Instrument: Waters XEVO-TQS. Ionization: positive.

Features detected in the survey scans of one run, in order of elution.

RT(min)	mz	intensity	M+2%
4.38	128.214	3.3e6	-
4.38	166.809	2.5e6	-
4.38	130.262	2.3e6	-
4.39	560.249	3.4e6	-
4.39	560.121	3.0e6	-
4.39	175.642	2.9e6	-
4.39	202.716	2.8e6	-
4.39	135.127	2.7e6	-
4.39	122.006	2.6e6	-
4.39	138.455	2.5e6	-
4.39	272.802	2.1e6	-
4.41	134.743	3.5e6	-
4.41	559.801	3.3e6	-
4.41	559.929	2.9e6	-
4.41	121.046	2.8e6	-
4.41	559.737	2.8e6	-
4.41	202.972	2.8e6	-
4.41	559.865	2.4e6	-
4.41	148.312	2.4e6	-
4.41	128.278	2.1e6	-
4.41	147.608	2.0e6	-
4.41	88.595	1.9e6	-
4.43	192.923	2.9e6	-
4.43	206.749	2.7e6	-
4.43	189.403	2.4e6	-
4.43	147.544	2.3e6	-
4.43	147.672	2.2e6	-
4.43	125.078	2.0e6	-
4.44	521.270	3.5e6	-
4.44	521.206	3.4e6	-
4.44	524.918	3.4e6	-
4.44	520.822	3.3e6	-
4.44	521.398	3.1e6	-
4.44	521.078	2.9e6	-
4.44	133.207	2.5e6	-
4.44	191.899	2.4e6	-
4.44	524.790	2.4e6	-
4.44	117.205	2.2e6	-
4.46	173.658	3.6e6	-
4.46	191.835	3.5e6	-
4.46	524.854	2.9e6	-
4.46	189.659	2.9e6	-
4.46	163.993	2.8e6	-
4.46	288.611	2.2e6	-
4.46	161.817	2.2e6	-
4.46	139.607	1.9e6	-
4.48	227.166	3.3e6	-
4.48	203.100	3.1e6	-
4.48	143.063	2.7e6	-
4.48	203.164	2.1e6	-
4.48	124.502	1.7e6	-
4.49	227.294	3.6e6	-
4.49	120.662	2.7e6	-
4.49	226.526	2.5e6	-
4.49	121.750	2.3e6	-
4.49	161.689	2.2e6	-
4.51	133.143	2.8e6	-
4.51	179.098	2.0e6	-
4.51	183.963	1.7e6	-
4.51	110.741	1.6e6	-
4.53	127.702	2.6e6	-
4.53	142.743	2.6e6	-
4.53	256.673	2.4e6	-
4.53	256.481	1.9e6	-
4.53	130.006	1.7e6	-
4.55	120.598	3.1e6	-
4.55	120.854	2.8e6	-
4.55	189.851	2.5e6	-
4.55	134.615	2.1e6	-
4.56	127.638	2.7e6	-
4.56	128.150	2.3e6	-
4.56	122.134	2.2e6	-
4.56	134.935	2.2e6	-
4.56	191.451	2.2e6	-
4.56	129.750	2.1e6	-
4.56	203.228	2.1e6	-
4.58	137.943	2.7e6	-
4.58	122.198	2.5e6	-
4.58	217.245	2.5e6	-
4.58	120.278	2.4e6	-
4.58	177.754	2.3e6	-
4.58	174.298	2.3e6	-
4.58	190.299	2.2e6	-
4.58	194.780	2.2e6	-
4.58	256.993	1.8e6	-
4.60	191.963	3.4e6	-
4.60	159.321	3.2e6	-
4.60	190.171	2.6e6	-
4.60	125.014	2.6e6	-
4.60	192.283	2.3e6	-
4.60	183.899	1.9e6	-
4.61	162.009	2.5e6	-
4.61	110.805	2.0e6	-
4.63	175.706	3.1e6	-
4.63	137.623	3.0e6	-
4.63	128.214	2.6e6	-
4.63	256.865	2.2e6	-
4.63	88.915	1.7e6	-
4.65	202.908	3.5e6	-
4.65	121.750	2.9e6	-
